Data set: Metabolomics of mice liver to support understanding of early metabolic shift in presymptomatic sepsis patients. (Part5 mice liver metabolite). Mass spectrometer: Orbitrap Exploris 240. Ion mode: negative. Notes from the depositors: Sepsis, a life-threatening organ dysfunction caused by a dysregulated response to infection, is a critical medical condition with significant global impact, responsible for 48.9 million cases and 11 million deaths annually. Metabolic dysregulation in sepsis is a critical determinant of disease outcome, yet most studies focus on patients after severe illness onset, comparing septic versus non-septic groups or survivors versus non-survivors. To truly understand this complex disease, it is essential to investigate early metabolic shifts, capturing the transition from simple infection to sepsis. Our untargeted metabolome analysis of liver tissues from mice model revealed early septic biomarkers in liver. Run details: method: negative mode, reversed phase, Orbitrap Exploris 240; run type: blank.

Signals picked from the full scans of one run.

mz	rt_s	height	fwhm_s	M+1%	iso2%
142.929	500	2.8e4	4	-	-
151.884	501	6.7e4	39	-	-
308.864	501	4.5e4	37	-	-
121.923	501	3.9e4	56	-	-
117.000	501	3.2e4	24	-	-
75.009	501	3.2e4	9	-	-
403.850	501	3.0e4	7	-	-
149.004	501	2.7e4	18	-	-
384.874	501	2.3e4	3	-	-
223.900	502	9.4e4	9	-	-
484.834	502	4.8e4	69	-	-
518.830	502	3.5e4	11	-	-
608.736	502	3.2e4	12	-	-
197.808	502	3.0e4	5	-	-
119.033	502	2.9e4	31	-	-
793.691	502	2.4e4	3	-	-
270.971	502	4.5e4	38	-	-
511.819	502	3.5e4	7	-	-
538.826	502	2.9e4	19	-	-
233.890	502	2.8e4	12	-	-
214.926	502	2.8e4	12	-	-
185.875	502	2.7e4	9	-	-
158.893	502	2.3e4	11	-	-
310.931	503	9.8e4	70	-	-
103.920	503	4.8e4	69	-	-
263.866	503	4.1e4	24	-	-
146.884	503	3.9e4	18	-	-
172.909	503	3.9e4	48	-	-
285.853	503	3.4e4	25	-	-
147.942	503	3.4e4	7	-	-
407.879	503	3.1e4	20	-	-
488.807	503	3.0e4	9	-	-
353.849	504	6.8e4	35	-	-
327.906	504	3.8e4	49	-	-
673.742	504	3.6e4	5	-	-
617.767	504	2.6e4	8	-	-
147.935	504	2.4e4	5	-	-
725.736	504	2.3e4	4	-	-
302.874	504	3.5e4	38	-	-
519.778	504	3.3e4	27	-	-
141.868	504	2.6e4	10	-	-
327.831	505	5.1e4	32	-	-
266.896	505	3.9e4	64	-	-
690.749	505	3.9e4	11	-	-
218.952	505	3.2e4	14	-	-
302.912	506	6.3e4	56	-	-
126.874	506	4.0e4	51	-	-
306.908	506	3.1e4	19	-	-
134.988	506	2.9e4	23	-	-
102.957	506	2.7e4	6	-	-
766.696	506	2.3e4	7	-	-
378.918	507	9.9e4	69	-	-
102.934	507	7.4e4	8	-	-
592.837	507	6.7e4	32	-	-
536.805	507	6.1e4	34	-	-
622.707	507	5.7e4	26	-	-
187.873	507	3.9e4	24	-	-
576.863	507	3.5e4	32	-	-
483.792	507	3.4e4	47	-	-
130.984	507	3.1e4	20	-	-
181.907	507	2.7e4	11	-	-
386.859	507	2.5e4	7	-	-
458.862	508	3.9e4	72	-	-
860.679	508	3.6e4	7	-	-
132.923	508	3.2e4	31	-	-
262.858	508	2.8e4	11	-	-
299.234	508	8.2e4	3	-	-
288.936	508	3.2e4	12	-	-
324.908	508	3.0e4	4	-	-
248.922	508	2.9e4	9	-	-
152.978	508	2.8e4	5	-	-
630.765	508	2.5e4	5	-	-
122.894	509	9.3e4	42	-	-
219.951	509	8.5e4	17	-	-
226.900	509	7.6e4	60	-	-
515.823	509	3.2e4	6	-	-
237.959	509	3.0e4	4	-	-
330.899	509	2.9e4	19	-	-
187.098	509	2.4e4	9	-	-
387.287	510	6.0e4	3	-	-
89.941	510	3.5e4	19	-	-
403.849	510	3.2e4	23	-	-
411.078	510	6.1e4	3	-	-
615.042	510	5.1e4	3	-	-
479.066	510	5.0e4	4	-	-
556.720	510	4.0e4	45	-	-
256.867	510	3.9e4	62	-	-
579.812	510	3.2e4	15	-	-
185.875	510	2.5e4	7	-	-
242.887	511	8.4e4	17	-	-
121.904	511	8.4e4	5	-	-
281.903	511	7.8e4	57	-	-
183.856	511	6.8e4	4	-	-
93.909	511	4.7e4	39	-	-
410.812	511	4.3e4	58	-	-
274.960	511	4.2e4	9	-	-
624.754	511	4.0e4	33	-	-
114.949	511	3.5e4	18	-	-
171.947	511	3.4e4	26	-	-
75.009	511	3.1e4	9	-	-
162.934	511	2.6e4	8	-	-
208.977	511	2.6e4	6	-	-
191.860	512	7.0e4	52	-	-
269.877	512	6.2e4	17	-	-
237.873	512	6.0e4	31	-	-
222.901	512	5.4e4	17	-	-
165.844	512	5.2e4	17	-	-
175.962	512	4.5e4	21	-	-
174.926	512	4.3e4	36	-	-
146.884	512	4.1e4	17	-	-
398.887	512	3.9e4	28	-	-
87.925	512	3.8e4	20	-	-
179.903	512	2.4e4	5	-	-
170.910	512	6.3e4	51	-	-
175.910	512	4.4e4	44	-	-
338.874	512	4.3e4	59	-	-
480.811	512	4.0e4	61	-	-
202.929	512	3.7e4	10	-	-
481.793	512	3.1e4	12	-	-
186.853	512	2.7e4	11	-	-
176.949	512	2.7e4	6	-	-
186.114	512	2.6e4	13	-	-
444.879	512	2.6e4	6	-	-
174.908	513	7.5e4	34	-	-
228.908	513	7.0e4	57	-	-
210.867	513	5.7e4	50	-	-
172.894	513	5.0e4	65	-	-
237.931	513	4.6e4	29	-	-
221.842	513	3.6e4	68	-	-
204.974	513	3.6e4	12	-	-
199.894	513	3.6e4	13	-	-
617.768	513	3.5e4	15	-	-
245.887	514	7.2e4	67	-	-
433.128	514	6.0e4	4	-	-
224.909	514	4.3e4	54	-	-
511.071	514	4.1e4	7	-	-
305.860	514	3.9e4	69	-	-
573.788	514	3.9e4	11	-	-
131.951	514	8.4e4	63	-	-
209.923	514	6.1e4	67	-	-
443.083	514	5.6e4	7	-	-
187.889	514	3.8e4	21	-	-
149.004	514	3.5e4	11	-	-
218.952	514	3.4e4	3	-	-
579.058	514	3.2e4	3	-	-
382.131	515	7.1e4	5	-	-
451.808	515	4.1e4	6	-	-
426.829	515	3.9e4	24	-	-
308.864	515	3.7e4	7	-	-
309.153	515	3.6e4	11	-	-
256.921	515	3.1e4	32	-	-
284.878	515	3.0e4	15	-	-
125.899	516	7.3e4	61	-	-
171.879	516	5.2e4	59	-	-
283.856	516	5.2e4	42	-	-
285.853	516	4.6e4	12	-	-
604.792	516	4.4e4	15	-	-
127.942	516	3.8e4	11	-	-
673.742	516	3.8e4	7	-	-
279.866	516	2.3e4	9	-	-
176.909	516	7.9e4	60	-	-
173.909	516	6.8e4	57	-	-
339.807	516	5.7e4	22	-	-
476.831	516	5.4e4	77	-	-
582.881	516	3.7e4	33	-	-
348.839	516	3.6e4	8	-	-
347.841	516	3.0e4	12	-	-
594.838	516	2.9e4	14	-	-
117.000	516	2.5e4	9	-	-
220.896	517	9.2e4	55	-	-
316.875	517	8.8e4	107	-	-
440.886	517	6.6e4	61	-	-
233.155	517	5.9e4	4	-	-
310.857	517	5.6e4	56	-	-
464.803	517	4.4e4	31	-	-
624.707	517	4.0e4	17	-	-
233.890	517	3.5e4	9	-	-
355.849	517	3.1e4	5	-	-
372.899	517	2.8e4	5	-	-
524.775	518	4.5e4	13	-	-
184.890	518	3.6e4	18	-	-
187.873	518	3.4e4	15	-	-
214.880	518	3.1e4	8	-	-
276.896	518	2.9e4	6	-	-
344.863	518	2.8e4	7	-	-
251.915	518	2.4e4	6	-	-
219.950	518	8.5e4	11	-	-
161.894	518	5.1e4	24	-	-
446.906	518	5.1e4	66	-	-
390.872	518	4.3e4	23	-	-
498.785	518	3.9e4	23	-	-
223.951	518	3.9e4	24	-	-
124.891	518	3.7e4	15	-	-
131.944	518	3.2e4	14	-	-
271.192	518	2.8e4	3	-	-
162.934	518	2.6e4	3	-	-
557.813	518	2.4e4	8	-	-
589.762	519	6.3e4	12	-	-
231.871	519	4.9e4	17	-	-
496.790	519	4.3e4	19	-	-
365.885	519	3.1e4	6	-	-
756.741	519	2.6e4	5	-	-
466.796	519	2.5e4	7	-	-
136.902	520	6.2e4	49	-	-
207.976	520	6.1e4	55	-	-
295.882	520	5.0e4	54	-	-
508.874	520	4.5e4	61	-	-
573.789	520	3.7e4	8	-	-
336.846	520	2.7e4	7	-	-
232.840	520	2.4e4	7	-	-
392.893	520	2.2e4	5	-	-
511.828	520	6.7e4	11	-	-
209.919	520	4.3e4	14	-	-
216.870	520	3.8e4	5	-	-
324.846	520	3.7e4	7	-	-
778.711	520	3.6e4	9	-	-
550.800	520	3.3e4	17	-	-
146.931	521	7.3e4	21	-	-
241.914	521	6.9e4	3	-	-
200.859	521	6.9e4	11	-	-
205.883	521	5.9e4	40	-	-
201.867	521	3.8e4	9	-	-
357.922	521	3.3e4	15	-	-
218.868	521	3.2e4	5	-	-
611.718	521	3.1e4	6	-	-
165.894	521	3.0e4	7	-	-
458.161	522	9.7e4	3	-	-
180.906	522	8.7e4	58	-	-
448.132	522	8.2e4	3	-	-
375.843	522	6.0e4	85	-	-
160.976	522	4.1e4	67	-	-
218.952	522	3.4e4	7	-	-
494.817	522	3.0e4	5	-	-
333.865	522	2.5e4	6	-	-
222.950	522	9.3e4	61	-	-
102.934	522	7.9e4	22	-	-
548.798	522	5.2e4	65	-	-
793.691	522	3.1e4	21	-	-
495.791	522	2.6e4	6	-	-
306.907	522	2.5e4	4	-	-
223.902	523	9.2e4	7	-	-
271.929	523	8.2e4	132	-	-
190.888	523	5.8e4	5	-	-
738.767	523	3.4e4	13	-	-
240.855	523	3.1e4	5	-	-
320.834	523	3.0e4	22	-	-
342.825	523	2.8e4	9	-	-
515.823	523	2.7e4	5	-	-
488.808	523	2.7e4	7	-	-
204.897	523	2.4e4	4	-	-
471.838	524	6.2e4	5	-	-
163.978	524	4.3e4	19	-	-
541.824	524	3.7e4	15	-	-
690.750	524	3.3e4	6	-	-
136.906	524	3.3e4	38	-	-
274.960	524	3.1e4	5	-	-
117.000	524	2.7e4	6	-	-
644.851	524	2.5e4	4	-	-
602.793	524	9.9e4	62	-	-
462.805	524	9.6e4	106	-	-
473.836	524	7.7e4	79	-	-
393.894	524	4.5e4	77	-	-
130.984	524	3.9e4	6	-	-
237.959	524	3.7e4	5	-	-
327.906	524	3.4e4	17	-	-
477.778	524	3.1e4	4	-	-
790.696	524	3.0e4	3	-	-
641.777	524	2.8e4	3	-	-
475.780	524	2.5e4	3	-	-
724.703	525	5.6e4	56	-	-
526.851	525	5.6e4	7	-	-
172.909	525	3.9e4	13	-	-
173.876	525	3.4e4	5	-	-
414.851	525	3.0e4	4	-	-
594.838	525	2.6e4	4	-	-
235.858	526	6.8e4	3	-	-
497.849	526	5.5e4	55	-	-
586.817	526	4.9e4	53	-	-
358.841	526	4.7e4	75	-	-
505.802	526	4.4e4	9	-	-
288.937	526	3.1e4	13	-	-
314.848	526	2.5e4	4	-	-
219.951	526	7.7e4	6	-	-
199.887	526	5.5e4	53	-	-
305.870	527	4.4e4	38	-	-
174.951	527	3.9e4	38	-	-
118.993	528	1.0e5	8	-	-
570.211	528	9.8e4	5	-	-
542.248	528	8.9e4	5	-	-
495.267	528	6.3e4	3	-	-
101.981	528	6.0e4	9	-	-
614.187	528	5.6e4	5	-	-
829.186	528	5.5e4	4	-	-
159.887	528	5.2e4	23	-	-
189.940	528	4.5e4	9	-	-
84.991	528	3.7e4	8	-	-
562.180	528	1.0e5	3	-	-
494.228	528	9.0e4	3	-	-
561.232	528	8.8e4	4	-	-
945.524	528	8.5e4	3	-	-
574.144	528	8.4e4	4	-	-
300.920	528	8.3e4	9	-	-
551.198	528	7.9e4	3	-	-
353.200	528	7.9e4	4	-	-
248.922	528	6.5e4	10	-	-
442.167	528	5.8e4	5	-	-
186.934	528	4.8e4	57	-	-
763.199	528	4.6e4	4	-	-
133.992	528	4.5e4	4	-	-
374.965	528	4.1e4	3	-	-
363.883	528	3.6e4	4	-	-
147.939	528	3.5e4	30	-	-
572.147	529	9.6e4	4	-	-
574.226	529	8.6e4	4	-	-
91.004	529	8.4e4	16	-	-
555.196	529	8.2e4	3	-	-
647.132	529	8.2e4	4	-	-
669.162	529	7.4e4	3	-	-
611.155	529	7.4e4	3	-	-
455.313	529	7.1e4	3	-	-
569.307	529	7.0e4	4	-	-
186.114	529	6.7e4	3	-	-
509.236	529	6.5e4	3	-	-
677.238	529	6.4e4	5	-	-
203.074	529	6.3e4	4	-	-
530.204	529	6.1e4	3	-	-
633.226	529	6.0e4	3	-	-
152.978	529	5.7e4	7	-	-
629.220	529	5.7e4	3	-	-
874.533	529	5.5e4	3	-	-
293.178	529	5.3e4	7	-	-
656.163	529	5.1e4	3	-	-
839.140	529	4.7e4	3	-	-
114.329	529	4.6e4	3	-	-
344.864	529	3.0e4	10	-	-
793.136	529	9.9e4	5	-	-
217.953	529	8.3e4	11	-	-
561.175	529	7.4e4	5	-	-
755.181	529	7.0e4	4	-	-
615.194	529	6.6e4	4	-	-
396.146	529	6.5e4	4	-	-
727.149	529	6.1e4	4	-	-
683.256	529	5.9e4	5	-	-
554.195	529	5.4e4	3	-	-
649.131	529	5.3e4	4	-	-
187.098	529	4.7e4	6	-	-
302.874	529	4.6e4	47	-	-
388.890	529	4.5e4	7	-	-
131.944	529	3.3e4	26	-	-
393.250	530	6.9e4	4	-	-
340.203	530	4.0e4	5	-	-
445.149	531	9.0e4	3	-	-
463.890	531	5.3e4	5	-	-
171.947	531	4.0e4	21	-	-
75.009	531	3.2e4	8	-	-
407.879	531	2.8e4	5	-	-
377.162	531	1.0e5	3	-	-
472.109	531	9.5e4	3	-	-
219.950	531	7.8e4	5	-	-
417.848	531	2.7e4	7	-	-
498.785	532	5.6e4	17	-	-
426.829	532	3.7e4	72	-	-
214.926	532	3.2e4	20	-	-
202.929	533	3.2e4	5	-	-
519.778	533	3.1e4	7	-	-
256.921	533	2.5e4	4	-	-
102.934	533	7.5e4	7	-	-
251.938	533	4.0e4	11	-	-
604.792	533	3.8e4	16	-	-
357.922	533	3.1e4	3	-	-
218.952	533	3.0e4	3	-	-
348.839	533	2.7e4	3	-	-
690.750	534	3.9e4	14	-	-
544.818	534	3.8e4	13	-	-
672.780	534	3.8e4	11	-	-
414.851	534	3.0e4	16	-	-
452.923	535	3.7e4	7	-	-
244.884	535	2.7e4	5	-	-
738.767	535	4.5e4	12	-	-
342.854	535	4.0e4	36	-	-
544.998	536	1.0e5	3	-	-
530.024	536	7.8e4	3	-	-
256.868	536	4.2e4	70	-	-
410.812	536	3.7e4	11	-	-
201.867	536	3.4e4	3	-	-
406.862	536	3.3e4	9	-	-
188.888	536	3.2e4	4	-	-
219.951	537	8.3e4	3	-	-
283.856	537	7.1e4	14	-	-
200.859	537	6.4e4	3	-	-
600.008	537	4.6e4	3	-	-
158.939	537	4.4e4	12	-	-
285.853	537	3.6e4	11	-	-
464.803	537	3.3e4	11	-	-
426.104	537	3.2e4	4	-	-
157.863	537	3.2e4	7	-	-
474.192	537	3.1e4	8	-	-
324.908	537	2.8e4	8	-	-
365.884	537	2.8e4	7	-	-
284.878	537	2.5e4	6	-	-
